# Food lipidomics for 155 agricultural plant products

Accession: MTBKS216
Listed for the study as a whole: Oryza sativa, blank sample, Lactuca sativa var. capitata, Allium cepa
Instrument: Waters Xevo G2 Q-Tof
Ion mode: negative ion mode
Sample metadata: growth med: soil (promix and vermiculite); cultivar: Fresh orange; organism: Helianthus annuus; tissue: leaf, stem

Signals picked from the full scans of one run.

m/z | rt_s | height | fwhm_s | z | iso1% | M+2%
694.461 | 159 | 2.3e2 | 11 | - | - | -
257.818 | 159 | 2.7e2 | 2 | - | - | -
697.481 | 159 | 2.0e2 | 2 | - | - | -
160.841 | 159 | 1.9e2 | 3 | - | - | -
435.316 | 160 | 3.2e2 | 3 | - | - | -
696.479 | 160 | 2.4e2 | 7 | - | - | -
693.456 | 160 | 4.0e2 | 4 | - | - | -
320.719 | 160 | 2.1e2 | 5 | - | - | -
774.457 | 160 | 1.6e2 | 3 | - | - | -
430.144 | 160 | 2.4e2 | 3 | - | - | -
903.485 | 160 | 2.1e2 | 3 | - | - | -
136.052 | 160 | 2.0e2 | 5 | - | - | -
961.588 | 160 | 1.9e2 | 5 | - | - | -
322.718 | 160 | 1.8e2 | 3 | - | - | -
109.041 | 161 | 7.1e2 | 8 | - | - | -
843.496 | 161 | 4.0e2 | 4 | - | - | -
691.430 | 161 | 1.9e2 | 2 | - | - | -
1030.565 | 162 | 4.3e2 | 4 | 1 | 55 | -
1050.534 | 162 | 2.4e2 | 7 | - | - | -
478.331 | 162 | 2.4e2 | 4 | - | - | -
952.569 | 163 | 6.4e2 | 6 | - | - | -
604.206 | 163 | 4.8e2 | 4 | - | - | -
606.207 | 163 | 4.4e2 | 2 | - | - | -
959.685 | 163 | 3.5e2 | 2 | - | - | -
1049.549 | 164 | 3.7e2 | 5 | - | - | -
839.467 | 164 | 3.5e2 | 2 | - | - | -
689.457 | 164 | 2.0e2 | 5 | - | - | -
1065.548 | 164 | 3.6e2 | 4 | - | - | -
101.936 | 164 | 2.7e2 | 3 | - | - | -
850.506 | 164 | 2.4e2 | 5 | - | - | -
144.885 | 164 | 2.3e2 | 7 | - | - | -
695.463 | 166 | 5.3e2 | 7 | - | - | -
313.274 | 166 | 5.1e2 | 3 | - | - | -
393.298 | 166 | 6.6e2 | 4 | - | - | -
849.507 | 166 | 6.4e2 | 3 | - | - | -
491.342 | 166 | 2.2e2 | 5 | - | - | -
107.024 | 166 | 1.8e2 | 1 | - | - | -
187.945 | 167 | 2.9e2 | 2 | - | - | -
858.451 | 167 | 3.3e2 | 3 | - | - | -
755.449 | 167 | 3.1e2 | 2 | - | - | -
257.818 | 167 | 2.7e2 | 3 | - | - | -
123.058 | 167 | 1.9e2 | 1 | - | - | -
144.923 | 167 | 1.7e2 | 4 | - | - | -
830.491 | 167 | 5.0e2 | 1 | - | - | -
829.484 | 167 | 4.2e2 | 2 | - | - | -
759.468 | 167 | 2.7e2 | 3 | - | - | -
195.810 | 168 | 3.6e2 | 4 | - | - | -
693.452 | 168 | 4.0e2 | 3 | - | - | -
691.434 | 168 | 2.2e2 | 1 | - | - | -
756.450 | 168 | 2.1e2 | 1 | - | - | -
853.530 | 168 | 1.9e2 | 2 | 1 | 84 | -
766.467 | 168 | 1.9e2 | 2 | - | - | -
829.474 | 168 | 6.7e2 | 2 | - | - | -
485.295 | 168 | 3.5e2 | 3 | - | - | -
671.469 | 169 | 6.7e2 | 11 | - | - | -
493.350 | 169 | 3.5e2 | 2 | - | - | -
223.841 | 169 | 2.4e2 | 2 | - | - | -
512.323 | 169 | 1.7e2 | 2 | - | - | -
123.058 | 169 | 1.6e2 | 2 | - | - | -
144.882 | 169 | 3.4e2 | 4 | - | - | -
755.448 | 169 | 3.2e2 | 2 | - | - | -
493.362 | 169 | 3.2e2 | 2 | - | - | -
320.715 | 169 | 1.7e2 | 1 | - | - | -
1141.659 | 170 | 3.6e2 | 3 | - | - | -
523.356 | 170 | 2.8e2 | 2 | - | - | -
762.484 | 170 | 2.3e2 | 2 | - | - | -
261.892 | 170 | 1.5e2 | 3 | - | - | -
773.468 | 170 | 3.4e2 | 1 | - | - | -
144.927 | 171 | 2.5e2 | 3 | - | - | -
322.718 | 171 | 2.2e2 | 2 | - | - | -
160.839 | 171 | 1.7e2 | 3 | - | - | -
162.838 | 172 | 2.2e2 | 2 | - | - | -
776.473 | 172 | 6.4e2 | 2 | - | - | -
672.473 | 172 | 3.2e2 | 5 | - | - | -
696.477 | 172 | 3.1e2 | 2 | - | - | -
255.825 | 172 | 2.2e2 | 2 | - | - | -
142.882 | 172 | 2.1e2 | 4 | - | - | -
321.242 | 172 | 6.5e2 | 4 | - | - | -
758.471 | 172 | 4.0e2 | 2 | - | - | -
928.588 | 172 | 2.3e2 | 3 | - | - | -
523.369 | 173 | 2.6e2 | 1 | - | - | -
116.926 | 173 | 2.3e2 | 2 | - | - | -
694.471 | 173 | 1.9e2 | 2 | - | - | -
479.341 | 173 | 1.7e2 | 2 | - | - | -
197.808 | 173 | 7.2e2 | 4 | - | - | -
759.484 | 173 | 6.8e2 | 4 | - | - | -
998.562 | 173 | 2.6e2 | 3 | - | - | -
673.476 | 173 | 1.8e2 | 2 | - | - | -
723.505 | 173 | 1.7e2 | 1 | - | - | -
324.713 | 173 | 4.1e2 | 2 | - | - | -
221.844 | 174 | 2.4e2 | 4 | - | - | -
123.058 | 174 | 2.3e2 | 2 | - | - | -
256.233 | 174 | 2.2e2 | 2 | - | - | -
840.548 | 174 | 6.7e2 | 3 | - | - | -
945.595 | 174 | 6.6e2 | 4 | - | - | -
130.043 | 174 | 1.7e2 | 2 | - | - | -
137.007 | 174 | 2.1e2 | 2 | - | - | -
695.469 | 174 | 5.8e2 | 7 | - | - | -
199.803 | 174 | 2.9e2 | 3 | - | - | -
159.973 | 174 | 1.5e2 | 1 | - | - | -
144.882 | 175 | 4.2e2 | 2 | - | - | -
999.579 | 175 | 2.3e2 | 4 | - | - | -
106.040 | 175 | 2.0e2 | 5 | - | - | -
598.314 | 175 | 3.7e2 | 3 | - | - | -
320.719 | 175 | 2.0e2 | 3 | - | - | -
757.465 | 175 | 1.9e2 | 2 | - | - | -
371.316 | 175 | 2.2e2 | 2 | - | - | -
760.488 | 175 | 2.0e2 | 2 | - | - | -
219.849 | 176 | 4.1e2 | 3 | - | - | -
694.459 | 176 | 1.8e2 | 4 | - | - | -
923.448 | 176 | 2.5e2 | 1 | - | - | -
895.518 | 176 | 2.0e2 | 3 | - | - | -
180.841 | 176 | 6.0e2 | 4 | - | - | -
527.291 | 176 | 4.1e2 | 1 | - | - | -
849.524 | 176 | 4.1e2 | 2 | - | - | -
529.330 | 176 | 3.1e2 | 3 | - | - | -
869.500 | 176 | 6.1e2 | 4 | - | - | -
890.547 | 176 | 4.0e2 | 3 | 1 | 47 | -
313.276 | 176 | 3.6e2 | 2 | - | - | -
967.514 | 176 | 2.4e2 | 4 | - | - | -
528.286 | 176 | 1.5e2 | 2 | - | - | -
391.286 | 177 | 3.0e2 | 2 | - | - | -
322.717 | 177 | 2.2e2 | 4 | - | - | -
808.535 | 177 | 2.7e2 | 2 | - | - | -
255.233 | 177 | 2.3e2 | 2 | - | - | -
136.052 | 177 | 1.8e2 | 6 | - | - | -
874.544 | 177 | 5.6e2 | 2 | - | - | -
824.487 | 177 | 2.4e2 | 2 | - | - | -
159.978 | 177 | 2.4e2 | 3 | - | - | -
277.213 | 177 | 2.2e2 | 3 | - | - | -
877.533 | 177 | 1.9e2 | 5 | - | - | -
137.011 | 178 | 1.8e2 | 2 | - | - | -
950.498 | 178 | 5.0e2 | 3 | - | - | -
904.496 | 178 | 5.0e2 | 2 | - | - | -
291.197 | 178 | 4.3e2 | 3 | - | - | -
838.545 | 178 | 3.2e2 | 3 | - | - | -
997.597 | 178 | 2.7e2 | 3 | - | - | -
829.516 | 178 | 2.2e2 | 3 | - | - | -
887.486 | 179 | 7.3e2 | 4 | 1 | 88 | -
823.471 | 179 | 6.4e2 | 3 | - | - | -
433.335 | 179 | 6.0e2 | 2 | - | - | -
665.343 | 179 | 2.1e2 | 4 | - | - | -
757.464 | 179 | 3.2e2 | 3 | - | - | -
541.324 | 179 | 3.0e2 | 2 | - | - | -
568.353 | 180 | 6.5e2 | 1 | 1 | 20 | -
875.545 | 180 | 2.5e2 | 4 | - | - | -
672.469 | 180 | 2.5e2 | 7 | - | - | -
697.481 | 180 | 2.2e2 | 5 | - | - | -
879.517 | 180 | 1.5e2 | 3 | - | - | -
693.458 | 180 | 5.8e2 | 2 | - | - | -
858.543 | 180 | 3.4e2 | 4 | - | - | -
180.838 | 180 | 5.6e2 | 4 | - | - | -
144.921 | 180 | 2.1e2 | 4 | - | - | -
947.487 | 180 | 1.9e2 | 4 | - | - | -
219.845 | 181 | 2.7e2 | 3 | - | - | -
857.541 | 181 | 1.7e2 | 4 | - | - | -
605.406 | 181 | 7.0e2 | 3 | - | - | -
828.511 | 181 | 2.3e2 | 3 | - | - | -
693.443 | 181 | 7.1e2 | 5 | - | - | -
505.349 | 181 | 5.2e2 | 5 | - | - | -
174.954 | 181 | 2.8e2 | 3 | - | - | -
769.435 | 181 | 1.9e2 | 2 | - | - | -
696.485 | 182 | 5.8e2 | 3 | - | - | -
761.505 | 182 | 2.1e2 | 4 | - | - | -
617.407 | 182 | 1.8e2 | 2 | - | - | -
787.611 | 182 | 6.8e2 | 2 | - | - | -
555.158 | 182 | 5.1e2 | 3 | - | - | -
759.488 | 182 | 4.2e2 | 2 | - | - | -
698.498 | 182 | 2.3e2 | 3 | - | - | -
457.307 | 182 | 2.1e2 | 4 | - | - | -
493.226 | 182 | 1.6e2 | 3 | - | - | -
554.145 | 183 | 4.4e2 | 4 | - | - | -
554.293 | 183 | 3.7e2 | 3 | - | - | -
840.540 | 183 | 2.5e2 | 7 | - | - | -
695.470 | 183 | 6.8e2 | 9 | - | - | -
101.936 | 183 | 1.7e2 | 6 | - | - | -
991.581 | 184 | 4.5e2 | 3 | - | - | -
871.551 | 184 | 3.5e2 | 2 | - | - | -
669.448 | 184 | 4.9e2 | 2 | - | - | -
127.045 | 184 | 3.7e2 | 1 | - | - | -
824.543 | 184 | 2.6e2 | 2 | - | - | -
945.583 | 184 | 6.7e2 | 1 | - | - | -
931.634 | 184 | 2.2e2 | 3 | - | - | -
691.436 | 185 | 2.7e2 | 2 | - | - | -
843.564 | 185 | 3.7e2 | 3 | 1 | 79 | -
1027.546 | 185 | 2.3e2 | 3 | - | - | -
947.582 | 185 | 4.7e2 | 2 | - | - | -
956.520 | 185 | 4.2e2 | 4 | - | - | -
929.591 | 185 | 4.0e2 | 4 | - | - | -
981.549 | 185 | 2.7e2 | 2 | - | - | -
221.842 | 185 | 1.8e2 | 6 | - | - | -
975.591 | 185 | 6.5e2 | 2 | 1 | 42 | -
195.811 | 185 | 4.8e2 | 7 | - | - | -
928.586 | 185 | 3.6e2 | 2 | - | - | -
948.598 | 185 | 2.6e2 | 1 | - | - | -
866.592 | 185 | 2.6e2 | 4 | - | - | -
958.496 | 185 | 1.7e2 | 4 | - | - | -
199.806 | 185 | 1.7e2 | 3 | - | - | -
965.550 | 185 | 1.6e2 | 1 | - | - | -
811.500 | 185 | 1.6e2 | 2 | - | - | -
